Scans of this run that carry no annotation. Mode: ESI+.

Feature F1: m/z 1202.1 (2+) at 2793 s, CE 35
top (over 50%)	1824.1, 1825.1
high (15 to 50%)	580.3, 710.5, 1380.8, 1480.5, 1693.9, 1923.2
mid (4 to 15%)	481.2, 1184.8, 1309.8, 1431.9, 1807.0, 1924.2

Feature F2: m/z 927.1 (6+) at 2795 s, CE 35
top (over 50%)	900.3, 903.9, 1201.2
high (15 to 50%)	854.0, 858.5, 882.2, 968.3, 972.8, 1129.2, 1129.9, 1144.2, 1157.6, 1179.3, 1196.7

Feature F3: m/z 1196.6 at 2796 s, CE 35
top (over 50%)	710.5, 1178.7
high (15 to 50%)	1179.7
mid (4 to 15%)	825.5, 1160.8, 1161.7, 1166.6
low (up to 4%)	452.3, 597.4, 676.4, 693.4, 1052.6, 1121.7, 1131.7

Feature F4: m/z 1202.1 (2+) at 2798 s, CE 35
top (over 50%)	1824.1, 1825.0
high (15 to 50%)	580.3, 710.4, 1184.9, 1380.8, 1693.8, 1923.1
mid (4 to 15%)	481.3, 1139.7, 1309.7, 1694.9, 1807.0, 1924.0

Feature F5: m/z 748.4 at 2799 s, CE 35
top (over 50%)	580.3, 603.4, 631.3, 720.4, 730.4
high (15 to 50%)	534.3, 649.3, 702.4
mid (4 to 15%)	405.2, 481.3, 504.5, 532.3, 552.3, 562.3

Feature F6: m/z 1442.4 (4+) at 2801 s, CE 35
top (over 50%)	1297.0, 1369.8, 1607.3
high (15 to 50%)	1260.6, 1553.3
mid (4 to 15%)	1255.7, 1256.3, 1298.0, 1333.5, 1370.7, 1558.6, 1704.0, 1704.6, 1728.9

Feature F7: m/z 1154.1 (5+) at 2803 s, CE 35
top (over 50%)	1136.2
high (15 to 50%)	894.6, 1031.0, 1110.3, 1118.5, 1137.4, 1181.0, 1277.1, 1299.8, 1301.0, 1600.7
mid (4 to 15%)	1096.2, 1130.3, 1379.8

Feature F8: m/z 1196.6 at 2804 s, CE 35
top (over 50%)	710.5
high (15 to 50%)	1178.7, 1179.7
mid (4 to 15%)	825.5, 1160.8, 1161.7, 1166.6
low (up to 4%)	597.4, 693.5, 1052.7, 1121.6, 1131.7, 1162.6, 1178.1

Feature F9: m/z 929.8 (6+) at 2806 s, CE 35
top (over 50%)	758.5, 903.4, 907.1, 960.8, 1133.5, 1138.2, 1144.4, 1200.7, 1205.2
high (15 to 50%)	858.5, 882.2, 998.6, 1110.5, 1161.8

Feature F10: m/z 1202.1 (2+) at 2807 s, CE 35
top (over 50%)	1824.0, 1825.0
high (15 to 50%)	580.3, 710.5, 1380.8, 1480.4
mid (4 to 15%)	481.3, 939.5, 1184.8, 1309.8, 1481.0, 1693.9, 1923.1, 1924.1

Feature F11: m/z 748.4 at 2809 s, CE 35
top (over 50%)	580.3, 603.3, 631.3, 720.5, 730.3
high (15 to 50%)	534.3, 649.4, 702.4
mid (4 to 15%)	405.3, 481.2, 532.3, 552.4, 562.3, 633.3

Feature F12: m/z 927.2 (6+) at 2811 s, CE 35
top (over 50%)	858.5, 903.8, 1201.3
high (15 to 50%)	758.5, 780.0, 900.2, 968.4, 972.7, 1110.7, 1130.0, 1138.5, 1144.3, 1157.9, 1179.4

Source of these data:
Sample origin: Homo sapiens
Mass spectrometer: Thermo LTQ XL
Treatment: exercise on treadmill
Material: sweat
Method: gel loaded with 2ug_Protein
Fraction: gel slice E
This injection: chromatography: Reversed phase; Easy-Spray PepMap 50µm x 150µm, 100Å, 2µm
Project: The in-gel proteomic characterization of exercise-induced sweat - (part III)
